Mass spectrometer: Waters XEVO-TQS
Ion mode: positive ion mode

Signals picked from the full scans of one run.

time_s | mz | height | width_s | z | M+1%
415 | 593.169 | 8.2e6 | 15 | - | -
415 | 593.297 | 8.0e6 | 16 | - | -
415 | 593.041 | 7.2e6 | 13 | - | -
415 | 593.425 | 7.0e6 | 14 | - | -
417 | 593.105 | 7.4e6 | 15 | - | -
418 | 306.072 | 5.5e6 | 50 | - | -
419 | 593.361 | 8.9e6 | 12 | - | -
419 | 593.233 | 8.1e6 | 14 | - | -
419 | 592.977 | 7.5e6 | 16 | - | -
419 | 593.489 | 6.9e6 | 12 | - | -
420 | 593.553 | 7.1e6 | 14 | - | -
421 | 534.459 | 6.8e6 | 10 | - | -
421 | 534.395 | 6.1e6 | 20 | - | -
421 | 134.902 | 5.4e6 | 69 | - | -
422 | 534.267 | 6.9e6 | 16 | - | -
422 | 534.331 | 5.4e6 | 24 | - | -
422 | 534.139 | 5.3e6 | 25 | - | -
423 | 534.011 | 5.7e6 | 22 | - | -
424 | 98.975 | 4.5e7 | 15 | - | -
424 | 99.039 | 4.2e7 | 16 | - | -
424 | 98.591 | 3.3e7 | 16 | - | -
424 | 99.295 | 2.7e7 | 14 | - | -
424 | 98.526 | 2.6e7 | 15 | - | -
424 | 98.462 | 1.7e7 | 15 | - | -
424 | 99.359 | 1.5e7 | 17 | - | -
424 | 140.218 | 5.7e6 | 25 | - | -
425 | 98.847 | 4.3e7 | 16 | - | -
425 | 98.783 | 4.1e7 | 16 | - | -
425 | 99.167 | 4.1e7 | 15 | - | -
425 | 99.231 | 3.6e7 | 14 | - | -
425 | 139.962 | 6.6e6 | 17 | - | -
425 | 139.770 | 6.2e6 | 30 | - | -
425 | 139.834 | 6.0e6 | 18 | - | -
426 | 99.103 | 4.3e7 | 14 | - | -
426 | 98.719 | 3.7e7 | 16 | - | -
426 | 140.282 | 6.0e6 | 26 | - | -
426 | 140.090 | 5.7e6 | 22 | - | -
426 | 99.423 | 5.5e6 | 8 | - | -
426 | 140.026 | 5.4e6 | 52 | - | -
427 | 98.911 | 4.3e7 | 15 | - | -
427 | 98.655 | 3.9e7 | 14 | - | -
427 | 534.075 | 6.3e6 | 16 | - | -
427 | 139.706 | 5.9e6 | 15 | - | -
428 | 139.898 | 6.5e6 | 17 | - | -
428 | 139.642 | 6.4e6 | 10 | - | -
429 | 140.154 | 6.0e6 | 33 | - | -
432 | 178.001 | 1.0e7 | 27 | - | -
432 | 177.937 | 9.7e6 | 25 | - | -
432 | 177.809 | 7.1e6 | 38 | - | -
432 | 119.276 | 6.0e6 | 62 | - | -
432 | 118.892 | 6.0e6 | 79 | - | -
433 | 178.193 | 9.8e6 | 36 | - | -
433 | 119.084 | 6.4e6 | 93 | - | -
433 | 118.700 | 6.2e6 | 46 | - | -
433 | 119.340 | 5.8e6 | 35 | - | -
434 | 177.745 | 7.7e6 | 17 | - | -
435 | 178.129 | 8.6e6 | 31 | - | -
435 | 90.841 | 5.7e6 | 56 | - | -
436 | 178.065 | 7.9e6 | 34 | - | -
436 | 177.681 | 6.2e6 | 36 | - | -
436 | 91.354 | 5.3e6 | 16 | - | -
437 | 177.873 | 8.8e6 | 26 | - | -
437 | 166.730 | 6.6e6 | 50 | - | -
437 | 90.905 | 6.3e6 | 44 | - | -
437 | 90.969 | 6.0e6 | 56 | - | -
439 | 279.946 | 5.7e6 | 36 | - | -
440 | 166.987 | 1.0e7 | 32 | - | -
440 | 178.321 | 9.2e6 | 26 | - | -
440 | 91.097 | 5.7e6 | 29 | - | -
441 | 91.161 | 6.3e6 | 36 | - | -
441 | 119.148 | 6.2e6 | 40 | - | -
442 | 118.764 | 5.8e6 | 68 | - | -
443 | 178.386 | 9.1e6 | 38 | - | -
443 | 178.450 | 6.0e6 | 38 | - | -
444 | 178.257 | 9.4e6 | 26 | - | -
446 | 118.828 | 5.7e6 | 84 | - | -
447 | 91.033 | 6.1e6 | 38 | - | -
456 | 124.656 | 9.7e6 | 54 | - | -
456 | 180.883 | 6.6e6 | 33 | - | -
458 | 124.784 | 1.5e7 | 64 | - | -
459 | 181.075 | 8.2e6 | 19 | - | -
459 | 267.908 | 5.3e6 | 56 | - | -
460 | 180.947 | 8.8e6 | 17 | - | -
461 | 181.139 | 8.2e6 | 31 | - | -
462 | 181.203 | 6.5e6 | 49 | - | -
463 | 125.424 | 9.2e6 | 84 | - | -
463 | 124.592 | 7.8e6 | 57 | - | -
463 | 181.011 | 7.1e6 | 39 | - | -
463 | 180.755 | 6.5e6 | 22 | - | -
463 | 181.395 | 6.2e6 | 34 | - | -
464 | 181.459 | 8.3e6 | 19 | - | -
464 | 181.267 | 7.7e6 | 22 | - | -
464 | 578.252 | 7.0e6 | 28 | - | -
464 | 577.932 | 6.2e6 | 28 | - | -
464 | 180.691 | 5.6e6 | 28 | - | -
465 | 125.360 | 1.3e7 | 60 | - | -
466 | 125.040 | 1.6e7 | 66 | - | -
467 | 124.720 | 1.3e7 | 66 | - | -
467 | 578.060 | 6.5e6 | 16 | - | -
467 | 578.636 | 6.4e6 | 15 | - | -
